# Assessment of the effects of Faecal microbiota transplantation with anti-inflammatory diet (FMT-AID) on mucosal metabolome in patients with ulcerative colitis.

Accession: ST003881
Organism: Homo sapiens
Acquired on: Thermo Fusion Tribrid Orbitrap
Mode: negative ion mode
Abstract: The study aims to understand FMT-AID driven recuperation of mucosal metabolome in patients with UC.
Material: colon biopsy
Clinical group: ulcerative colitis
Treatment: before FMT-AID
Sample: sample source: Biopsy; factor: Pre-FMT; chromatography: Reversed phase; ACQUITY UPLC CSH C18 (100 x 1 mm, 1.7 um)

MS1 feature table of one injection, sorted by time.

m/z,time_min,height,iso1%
148.9389,5.35,6.0e3,-
229.1559,5.37,2.2e4,-
273.0519,5.37,9.8e3,-
333.0407,5.40,1.0e5,17
339.0576,5.40,1.0e5,-
394.0107,5.40,3.6e4,-
348.0052,5.40,3.4e4,-
401.0281,5.40,2.9e4,-
298.1410,5.40,2.3e4,-
235.1089,5.40,2.2e4,-
407.0451,5.40,2.1e4,-
469.0156,5.40,1.7e4,-
217.0619,5.40,1.7e4,-
238.0545,5.40,1.2e4,-
393.1782,5.43,5.2e4,-
456.2103,5.43,2.5e4,-
387.1888,5.43,1.1e4,-
143.9353,5.43,8.3e3,-
225.1134,5.43,7.0e3,-
245.1297,5.46,7.6e4,-
152.0352,5.46,5.1e4,-
628.0703,5.46,5.0e4,-
90.9939,5.46,4.9e4,-
583.3604,5.46,4.6e4,35
497.1892,5.46,3.6e4,-
91.0124,5.46,2.9e4,-
142.0661,5.46,2.8e4,-
345.0529,5.46,2.3e4,-
199.0877,5.46,1.7e4,-
130.0589,5.46,1.2e4,-
89.0151,5.46,1.1e4,-
668.0960,5.46,9.2e3,-
220.0228,5.46,8.9e3,-
293.0604,5.46,8.8e3,-
464.2153,5.49,7.7e4,28
272.1618,5.49,6.3e4,-
291.1352,5.49,4.2e4,-
303.1717,5.49,1.9e4,-
176.9521,5.49,1.3e4,-
421.8837,5.49,1.0e4,-
326.9037,5.49,9.3e3,-
227.1038,5.52,5.6e4,-
227.1402,5.52,5.3e4,-
257.9844,5.52,2.1e4,-
230.9654,5.52,1.9e4,-
513.3409,5.52,1.6e4,-
381.2145,5.52,1.6e4,-
369.8611,5.52,1.1e4,-
513.2680,5.52,9.9e3,-
476.0935,5.52,9.8e3,-
162.9823,5.52,6.8e3,-
337.8884,5.52,6.6e3,-
176.0353,5.52,6.4e3,-
420.2507,5.52,6.0e3,-
91.0990,5.52,5.6e3,-
146.0458,5.52,5.6e3,-
219.0511,5.55,4.5e4,-
667.0926,5.55,4.0e4,-
295.1400,5.55,3.3e4,-
127.0399,5.55,2.6e4,-
291.0447,5.55,2.4e4,-
112.9990,5.55,2.2e4,-
219.0875,5.55,2.2e4,-
422.1801,5.55,1.9e4,-
302.1360,5.55,1.8e4,-
393.1418,5.55,1.7e4,-
208.0616,5.55,1.5e4,-
416.2153,5.55,1.3e4,-
126.0195,5.55,1.3e4,-
295.1277,5.55,1.0e4,-
237.9078,5.55,9.2e3,-
286.9085,5.55,6.7e3,-
356.8307,5.55,6.3e3,-
146.9232,5.58,3.4e4,-
293.1146,5.58,1.7e4,-
342.0879,5.61,4.3e4,-
279.0988,5.61,3.3e4,-
157.0505,5.61,3.2e4,-
251.1138,5.61,1.6e4,-
330.1673,5.61,1.5e4,-
99.0450,5.61,1.0e4,-
174.9812,5.61,7.3e3,-
127.0035,5.61,6.1e3,-
191.0577,5.64,7.3e4,-
192.0501,5.64,5.0e4,-
91.0128,5.64,4.8e4,-
142.0508,5.64,4.2e4,-
275.0321,5.64,4.0e4,-
320.0125,5.64,2.2e4,-
326.0294,5.64,2.0e4,-
523.2159,5.64,1.7e4,-
289.9799,5.64,1.2e4,-
304.5262,5.64,1.1e4,-
366.1309,5.64,9.9e3,-
324.0373,5.64,8.7e3,-
174.9605,5.64,8.4e3,-
112.0515,5.64,7.9e3,-
173.1183,5.64,7.0e3,-
148.0437,5.67,1.9e4,-
460.1076,5.67,1.9e4,-
374.1096,5.67,1.7e4,-
629.0739,5.67,1.2e4,-
155.0349,5.67,1.1e4,-
252.9036,5.67,8.4e3,-
312.1931,5.67,7.1e3,-
187.9419,5.67,6.7e3,-
145.9416,5.67,6.7e3,-
430.2310,5.67,6.5e3,-
135.9019,5.67,5.7e3,-
225.0617,5.70,3.6e4,-
161.0818,5.70,2.2e4,-
272.9674,5.70,1.4e4,-
490.2310,5.70,1.1e4,-
428.2881,5.70,9.7e3,-
437.8486,5.70,8.9e3,-
188.0928,5.70,8.3e3,-
359.1938,5.70,7.8e3,-
137.9910,5.70,7.4e3,-
298.1775,5.70,6.2e3,-
256.9553,5.73,3.0e4,-
229.1559,5.73,2.8e4,-
307.8907,5.73,2.3e4,-
283.0573,5.73,1.3e4,-
254.9171,5.73,1.1e4,-
222.0773,5.73,1.0e4,-
465.5831,5.73,8.9e3,-
462.0670,5.73,7.9e3,-
156.8947,5.73,7.9e3,-
320.8865,5.73,7.4e3,-
195.9891,5.73,7.3e3,-
159.9792,5.73,6.9e3,-
132.0123,5.73,6.0e3,-
220.0616,5.76,4.9e4,-
322.1410,5.76,2.9e4,-
371.9012,5.76,2.9e4,-
188.0353,5.76,2.4e4,-
314.1724,5.76,2.2e4,-
219.9516,5.76,1.5e4,-
444.2466,5.76,1.4e4,-
360.1779,5.76,1.0e4,-
194.9898,5.76,9.6e3,-
579.0275,5.76,8.6e3,-
225.0171,5.76,6.6e3,-
476.5580,5.76,6.4e3,-
427.8587,5.76,6.2e3,-
304.9141,5.79,5.4e4,-
253.0467,5.79,2.6e4,-
284.1618,5.79,2.1e4,-
586.2848,5.79,1.6e4,-
128.0174,5.79,1.1e4,-
423.0020,5.79,8.4e3,-
222.9500,5.79,7.7e3,-
283.9135,5.79,7.3e3,-
100.9258,5.79,5.9e3,-
204.0303,5.82,6.2e4,-
160.0403,5.82,5.2e4,-
90.9940,5.82,4.8e4,-
91.0132,5.82,4.7e4,-
112.9990,5.82,2.2e4,-
186.9295,5.82,2.2e4,-
375.8781,5.82,1.5e4,-
446.0720,5.82,1.2e4,-
112.9723,5.82,9.7e3,-
286.9699,5.82,8.6e3,-
174.9306,5.82,6.9e3,-
202.0721,5.82,6.5e3,-
349.9069,5.82,6.3e3,-
248.9001,5.85,1.7e4,-
380.1465,5.85,1.4e4,-
584.3780,5.85,1.3e4,-
359.8712,5.85,1.0e4,-
316.8875,5.85,7.7e3,-
202.0180,5.85,6.5e3,-
624.2639,5.88,3.5e4,-
350.1360,5.88,1.4e4,-
112.0038,5.88,8.2e3,-
327.8594,5.88,8.0e3,-
201.1133,5.88,7.7e3,-
426.5612,5.88,7.4e3,-
207.0682,5.88,6.8e3,-
168.9906,5.88,6.4e3,-
403.2200,5.91,8.4e4,19
684.3040,5.91,5.1e4,-
91.0127,5.91,3.4e4,-
484.2028,5.91,2.0e4,-
246.9681,5.91,1.5e4,-
635.4129,5.91,1.1e4,-
169.0506,5.91,1.0e4,-
357.2146,5.91,9.9e3,-
394.1251,5.91,7.5e3,-
232.9351,5.91,6.9e3,-
410.1571,5.94,7.0e4,-
648.3006,5.94,2.0e4,-
565.2267,5.94,1.2e4,-
289.9344,5.94,1.0e4,-
112.0232,5.94,9.0e3,-
211.0976,5.94,8.5e3,-
433.8717,5.94,6.7e3,-
515.2837,5.97,9.7e4,22
232.0649,5.97,2.1e4,-
